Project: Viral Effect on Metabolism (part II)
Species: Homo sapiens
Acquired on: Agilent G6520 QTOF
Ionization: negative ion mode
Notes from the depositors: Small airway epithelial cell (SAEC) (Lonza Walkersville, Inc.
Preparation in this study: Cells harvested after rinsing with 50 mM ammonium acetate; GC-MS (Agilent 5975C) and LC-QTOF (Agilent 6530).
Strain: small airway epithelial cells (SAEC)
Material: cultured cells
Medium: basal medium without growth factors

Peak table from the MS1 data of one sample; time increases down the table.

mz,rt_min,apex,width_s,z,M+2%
383.124,0.14,1.6e3,12,-,-
361.187,0.16,4.7e3,7,-,-
297.240,0.16,3.9e3,9,-,-
349.136,0.16,3.7e3,9,-,-
262.069,0.16,3.2e3,4,-,-
323.106,0.16,2.4e3,5,-,-
213.060,0.16,2.4e3,8,-,-
341.191,0.16,1.9e3,8,-,-
225.181,0.16,1.6e3,9,-,-
271.227,0.17,5.1e3,8,-,-
305.141,0.17,5.1e3,7,1,-
227.074,0.17,4.3e3,7,-,-
279.232,0.17,4.3e3,6,-,-
285.203,0.17,4.0e3,6,-,-
349.143,0.17,3.2e3,6,-,-
313.233,0.17,3.2e3,7,-,-
504.231,0.17,3.1e3,11,-,-
282.252,0.17,2.8e3,7,-,-
185.029,0.17,2.8e3,6,-,-
281.135,0.17,2.7e3,8,-,-
531.297,0.17,2.2e3,4,-,-
569.226,0.17,2.1e3,9,-,-
283.135,0.17,1.9e3,4,-,-
329.227,0.17,1.7e3,8,-,-
301.210,0.17,1.6e3,4,-,-
337.228,0.19,2.9e3,6,-,-
553.285,0.19,2.2e3,8,1,-
241.087,0.19,2.1e3,9,-,-
195.048,0.24,1.8e3,7,-,-
263.045,0.26,3.6e3,91,-,-
312.988,0.26,1.6e3,12,-,-
195.042,0.27,1.7e3,21,-,-
337.234,0.34,2.1e3,20,-,-
307.164,0.34,1.6e3,8,-,-
116.998,0.36,1.6e3,28,-,-
330.983,0.37,3.8e3,35,-,-
344.989,0.37,2.0e3,9,-,-
307.026,0.37,1.7e3,15,-,-
265.031,0.41,1.9e3,19,-,-
372.114,0.42,1.6e3,14,-,-
263.101,0.44,1.9e3,16,-,-
341.027,0.44,1.6e3,15,-,-
383.120,0.46,1.6e3,25,-,-
344.995,0.49,1.7e3,10,-,-
254.024,0.49,1.6e3,83,-,-
345.090,0.51,1.9e3,30,-,-
262.074,0.52,2.4e3,26,-,-
365.251,0.52,1.6e3,11,-,-
244.985,0.61,1.6e3,15,-,-
347.166,0.62,2.2e3,6,-,-
439.116,0.62,1.6e3,38,-,-
326.187,0.64,2.5e3,16,-,-
361.188,0.64,2.2e3,11,-,-
297.240,0.64,2.0e3,40,-,-
315.249,0.64,1.8e3,15,-,-
236.048,0.66,3.6e3,15,-,-
312.172,0.66,2.7e3,14,-,-
156.953,0.66,2.1e3,30,-,-
323.207,0.66,1.8e3,10,-,-
261.125,0.66,1.7e3,36,-,-
195.046,0.66,1.6e3,10,-,-
237.043,0.66,1.6e3,8,-,-
269.244,0.67,3.2e3,49,-,-
347.171,0.67,2.0e3,10,-,-
377.187,0.67,1.6e3,55,-,-
227.075,0.69,1.8e3,32,-,-
239.074,0.69,1.6e3,26,-,-
337.230,0.71,2.2e3,19,-,-
265.030,0.71,1.8e3,28,-,-
372.111,0.71,1.7e3,64,-,-
285.259,0.72,2.1e3,14,-,-
263.099,0.72,1.9e3,8,-,-
383.125,0.76,1.6e3,11,-,-
230.992,0.77,4.5e3,22,-,-
330.982,0.77,3.2e3,4,-,-
325.029,0.77,2.8e3,48,-,-
258.920,0.77,1.6e3,6,-,-
339.032,0.79,2.9e3,87,-,-
291.097,0.79,2.2e3,8,-,-
248.056,0.81,2.6e3,7,-,-
265.029,0.84,1.8e3,4,-,-
267.228,0.84,1.6e3,11,-,-
230.988,0.87,4.6e3,10,-,-
430.975,0.87,2.0e3,78,-,-
377.192,0.87,1.6e3,8,-,-
289.117,0.89,1.8e3,59,-,-
287.045,0.89,1.6e3,41,-,-
344.988,0.91,2.1e3,26,-,-
279.135,0.91,1.7e3,39,-,-
210.920,0.91,1.6e3,14,-,-
254.075,0.92,2.0e3,93,-,-
312.990,0.94,1.6e3,34,-,-
291.103,0.99,2.7e3,68,-,-
318.149,0.99,2.3e3,47,-,-
263.102,0.99,1.9e3,17,-,-
230.992,1.01,4.4e3,17,-,-
156.953,1.01,2.0e3,17,-,-
345.090,1.01,2.0e3,59,-,-
365.257,1.01,1.7e3,36,-,-
344.993,1.04,2.0e3,27,-,-
285.255,1.04,1.6e3,10,-,-
133.000,1.06,2.6e3,11,-,-
232.924,1.06,2.3e3,50,-,-
267.029,1.06,1.5e3,15,-,-
365.262,1.11,1.7e3,8,-,-
337.233,1.14,2.3e3,43,-,-
383.123,1.16,1.8e3,25,-,-
274.056,1.17,3.4e3,94,-,-
291.098,1.19,2.4e3,11,-,-
285.259,1.21,1.8e3,43,-,-
196.998,1.22,2.5e3,63,-,-
195.043,1.22,1.9e3,22,-,-
157.032,1.24,1.7e3,91,-,-
344.995,1.26,1.8e3,17,-,-
269.242,1.27,2.4e3,14,-,-
297.245,1.27,1.7e3,13,-,-
480.969,1.29,1.6e3,32,-,-
325.027,1.31,2.4e3,11,1,-
377.186,1.31,1.9e3,14,-,-
261.127,1.31,1.6e3,13,-,-
289.116,1.32,1.9e3,9,-,-
383.128,1.32,1.8e3,10,-,-
195.050,1.32,1.7e3,24,-,-
418.246,1.32,1.6e3,16,-,-
330.984,1.34,3.7e3,56,-,-
230.992,1.37,4.4e3,32,-,-
196.998,1.37,2.4e3,46,-,-
156.953,1.39,2.4e3,21,-,-
323.210,1.39,1.6e3,23,-,-
361.194,1.39,1.6e3,6,-,-
337.230,1.41,2.1e3,9,-,-
315.253,1.42,1.7e3,31,-,-
271.027,1.44,3.5e3,56,-,-
318.148,1.44,1.7e3,18,-,-
210.917,1.44,1.6e3,44,-,-
269.246,1.46,2.6e3,16,-,-
289.078,1.47,3.2e3,4,-,-
248.058,1.49,2.9e3,53,-,-
347.174,1.56,1.6e3,6,-,-
325.031,1.57,2.1e3,15,-,-
265.030,1.57,2.0e3,47,-,-
263.101,1.59,2.1e3,27,-,-
326.189,1.59,1.6e3,20,-,-
236.049,1.61,2.5e3,36,-,-
380.977,1.61,2.3e3,20,-,-
115.075,1.61,1.8e3,8,-,-
344.992,1.61,1.7e3,12,-,-
339.198,1.62,2.5e3,32,-,-
572.479,1.62,2.4e3,7,1,-
287.098,1.64,2.6e3,15,-,-
223.029,1.64,2.5e3,36,-,-
599.503,1.64,2.3e3,6,-,-
574.490,1.64,2.1e3,7,-,-
538.519,1.64,1.8e3,6,-,-
242.177,1.64,1.8e3,8,-,-
186.975,1.64,1.8e3,13,-,-
297.241,1.64,1.7e3,23,-,-
388.816,1.64,1.6e3,38,-,-
536.503,1.66,3.1e3,7,1,-
336.327,1.66,2.5e3,7,-,-
269.240,1.66,2.4e3,9,-,-
239.071,1.66,2.1e3,9,-,-
596.524,1.66,2.1e3,6,-,-
165.031,1.66,1.9e3,9,-,-
205.160,1.66,1.7e3,6,-,-
219.176,1.67,4.6e3,5,-,-
262.074,1.67,2.7e3,67,-,-
233.152,1.67,1.8e3,59,-,-
401.324,1.67,1.6e3,4,-,-
847.589,1.69,3.4e3,11,-,-
235.181,1.69,3.1e3,91,-,-
814.550,1.71,2.5e3,5,-,-
805.602,1.71,2.1e3,5,-,-
822.575,1.71,1.7e3,5,-,-
781.476,1.72,5.1e3,6,-,-
773.469,1.72,4.7e3,8,1,-
623.377,1.72,3.9e3,5,-,-
639.369,1.72,2.1e3,15,-,-
929.548,1.72,2.1e3,4,-,-
711.428,1.72,2.0e3,4,-,-
588.337,1.72,2.0e3,9,-,-
712.424,1.72,1.9e3,7,-,-
824.503,1.72,1.8e3,4,-,-
750.552,1.72,1.6e3,4,-,-
462.284,1.74,4.9e3,13,-,-
625.394,1.74,4.8e3,11,-,-
590.358,1.74,4.2e3,8,-,-
377.191,1.74,4.0e3,8,-,-
647.369,1.74,3.9e3,10,-,-
650.417,1.74,3.9e3,10,-,-
633.394,1.74,3.6e3,7,-,-
621.360,1.74,3.5e3,16,-,-
565.335,1.74,3.3e3,6,-,-
629.367,1.74,3.3e3,7,-,-
492.293,1.74,3.0e3,4,-,-
622.353,1.74,2.8e3,16,-,-
478.280,1.74,2.6e3,8,-,-
777.441,1.74,2.6e3,6,-,-
606.353,1.74,2.5e3,8,-,-
610.360,1.74,2.5e3,8,-,-
